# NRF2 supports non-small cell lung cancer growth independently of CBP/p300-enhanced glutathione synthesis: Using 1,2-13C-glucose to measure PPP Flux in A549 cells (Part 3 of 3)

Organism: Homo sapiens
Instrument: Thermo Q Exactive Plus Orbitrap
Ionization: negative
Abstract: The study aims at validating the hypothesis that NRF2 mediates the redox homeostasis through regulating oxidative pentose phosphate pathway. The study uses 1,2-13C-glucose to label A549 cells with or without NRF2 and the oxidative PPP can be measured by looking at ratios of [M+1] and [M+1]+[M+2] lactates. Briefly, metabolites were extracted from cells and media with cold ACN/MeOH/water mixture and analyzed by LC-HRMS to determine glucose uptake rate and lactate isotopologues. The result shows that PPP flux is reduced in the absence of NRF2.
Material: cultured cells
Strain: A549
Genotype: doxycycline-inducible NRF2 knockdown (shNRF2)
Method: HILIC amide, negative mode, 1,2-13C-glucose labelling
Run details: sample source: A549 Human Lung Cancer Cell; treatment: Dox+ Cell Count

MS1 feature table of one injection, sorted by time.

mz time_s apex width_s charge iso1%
286.912 194 4.0e6 1 - -
172.957 194 3.6e6 2 - -
189.033 194 3.1e6 2 1 10
116.971 194 2.9e6 2 - -
232.924 194 2.8e6 1 - -
209.934 194 2.4e6 1 - -
312.909 194 2.1e6 1 1 18
268.801 194 2.0e6 2 - -
288.909 194 1.9e6 1 - -
270.798 194 1.5e6 3 - -
250.981 194 1.4e6 1 - -
268.901 194 1.2e6 1 - -
303.013 194 1.2e6 2 - -
266.804 194 1.1e6 3 - -
118.968 194 1.0e6 2 - -
346.872 194 9.0e5 2 - -
336.899 194 8.8e5 1 - -
211.931 194 8.8e5 1 - -
236.929 194 8.8e5 1 - -
136.060 194 8.3e5 2 - -
371.105 194 8.2e5 2 - -
287.911 194 7.2e5 2 - -
217.108 194 6.9e5 1 - -
376.984 194 6.8e5 2 - -
212.928 194 6.7e5 1 - -
236.079 194 6.7e5 2 - -
348.869 194 6.1e5 2 - -
300.968 194 6.1e5 1 - -
252.979 194 6.0e5 1 - -
154.946 194 5.9e5 5 - -
272.795 194 5.9e5 1 - -
215.032 194 5.1e5 14 - -
398.104 194 5.1e5 2 - -
321.024 194 4.8e5 2 - -
132.945 194 4.8e5 1 - -
233.924 194 4.7e5 2 - -
341.054 194 4.6e5 2 - -
301.052 194 4.5e5 2 - -
328.757 194 4.4e5 2 - -
326.760 194 4.1e5 2 - -
238.085 194 3.9e5 2 - -
267.054 194 3.8e5 1 - -
119.034 194 3.5e5 8 - -
122.975 194 3.4e5 4 - -
244.119 194 3.4e5 2 - -
173.957 194 3.3e5 1 - -
267.010 194 3.3e5 3 - -
297.032 194 3.1e5 2 - -
239.089 194 3.0e5 2 - -
205.071 194 3.0e5 2 - -
61.017 195 3.1e6 2 - -
258.055 195 2.3e6 3 1 16
224.067 195 9.4e5 7 - -
153.868 195 8.7e5 2 - -
275.036 195 8.4e5 2 - -
155.045 195 7.0e5 2 - -
127.896 195 6.4e5 12 - -
185.045 195 6.0e5 2 - -
305.010 195 5.3e5 2 - -
220.971 195 4.6e5 2 - -
88.003 195 4.2e5 4 - -
286.051 195 4.0e5 2 - -
342.078 195 3.7e5 2 - -
252.993 195 3.7e5 2 - -
176.843 195 3.6e5 2 - -
112.014 195 3.5e5 18 - -
300.067 195 3.4e5 2 - -
166.983 195 3.3e5 1 - -
123.901 195 3.9e6 12 - -
169.833 195 1.4e6 2 - -
155.001 195 1.4e6 4 - -
167.836 195 1.2e6 2 - -
82.953 195 9.8e5 4 - -
171.831 195 7.3e5 2 - -
135.970 195 7.2e5 9 - -
170.023 195 6.5e5 3 - -
173.003 195 6.3e5 2 - -
130.956 195 5.7e5 28 - -
160.935 195 5.5e5 1 - -
294.032 195 4.9e5 2 - -
155.865 195 4.6e5 2 - -
95.951 195 4.3e5 2 - -
73.028 195 4.0e5 6 - -
174.963 195 3.8e5 1 - -
260.151 195 3.7e5 2 - -
144.102 195 3.6e5 3 - -
444.674 195 3.3e5 2 - -
112.984 195 2.7e6 1 - -
255.233 195 1.8e6 6 1 14
401.078 195 7.7e5 1 - -
115.039 195 6.1e5 23 - -
104.953 195 5.3e5 6 - -
84.950 195 3.6e5 4 - -
311.296 195 3.4e5 4 - -
199.133 195 3.2e5 10 - -
241.217 195 3.2e5 8 - -
89.023 195 3.7e6 1 - -
61.017 195 3.1e6 4 - -
283.264 195 1.1e6 6 - -
117.928 195 6.6e5 1 - -
